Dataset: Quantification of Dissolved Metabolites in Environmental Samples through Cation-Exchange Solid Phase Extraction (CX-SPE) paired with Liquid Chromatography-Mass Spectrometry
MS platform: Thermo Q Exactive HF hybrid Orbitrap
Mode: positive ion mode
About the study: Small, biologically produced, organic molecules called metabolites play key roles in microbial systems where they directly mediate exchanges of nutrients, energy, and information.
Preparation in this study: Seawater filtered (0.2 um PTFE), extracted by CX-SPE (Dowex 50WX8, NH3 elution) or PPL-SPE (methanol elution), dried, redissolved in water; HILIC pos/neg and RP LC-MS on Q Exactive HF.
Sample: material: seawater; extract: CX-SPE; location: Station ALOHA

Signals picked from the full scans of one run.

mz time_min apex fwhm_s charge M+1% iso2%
153.077 2.39 2.0e4 4 - - -
540.535 2.39 1.8e4 9 - - -
680.480 2.41 1.9e4 6 - - -
656.254 2.43 1.3e5 23 - - -
294.134 2.43 2.3e4 10 - - -
339.621 2.44 1.0e5 36 - - -
251.055 2.44 2.9e4 32 - - -
135.102 2.44 2.8e4 40 - - -
131.163 2.44 2.8e4 116 - - -
144.928 2.44 2.5e4 29 - - -
119.090 2.44 2.1e4 8 - - -
258.170 2.46 9.5e4 19 - - -
461.139 2.46 5.0e4 27 - - -
550.709 2.46 4.4e4 31 - - -
474.145 2.46 3.3e4 28 - - -
371.092 2.46 2.6e4 21 - - -
162.103 2.46 2.6e4 9 - - -
105.074 2.46 2.6e4 9 - - -
149.060 2.46 2.2e4 17 - - -
439.211 2.46 2.1e4 11 - - -
73.066 2.47 3.7e4 55 - - -
398.126 2.47 2.7e4 91 - - -
175.098 2.47 2.3e4 14 - - -
475.144 2.47 2.2e4 11 - - -
406.057 2.47 2.0e4 22 - - -
126.078 2.49 3.7e4 23 - - -
236.082 2.49 3.3e4 36 - - -
100.087 2.49 2.6e4 83 - - -
616.265 2.49 2.1e4 16 - - -
153.077 2.49 2.1e4 5 - - -
91.042 2.49 2.1e4 8 - - -
168.066 2.49 1.7e4 6 - - -
166.975 2.50 6.4e4 38 - - -
340.123 2.50 2.8e4 29 - - -
131.082 2.50 2.4e4 10 - - -
436.342 2.50 2.1e4 16 - - -
179.118 2.50 2.0e4 10 - - -
411.261 2.50 1.9e4 9 - - -
447.160 2.52 6.0e4 29 - - -
211.108 2.52 2.2e4 22 - - -
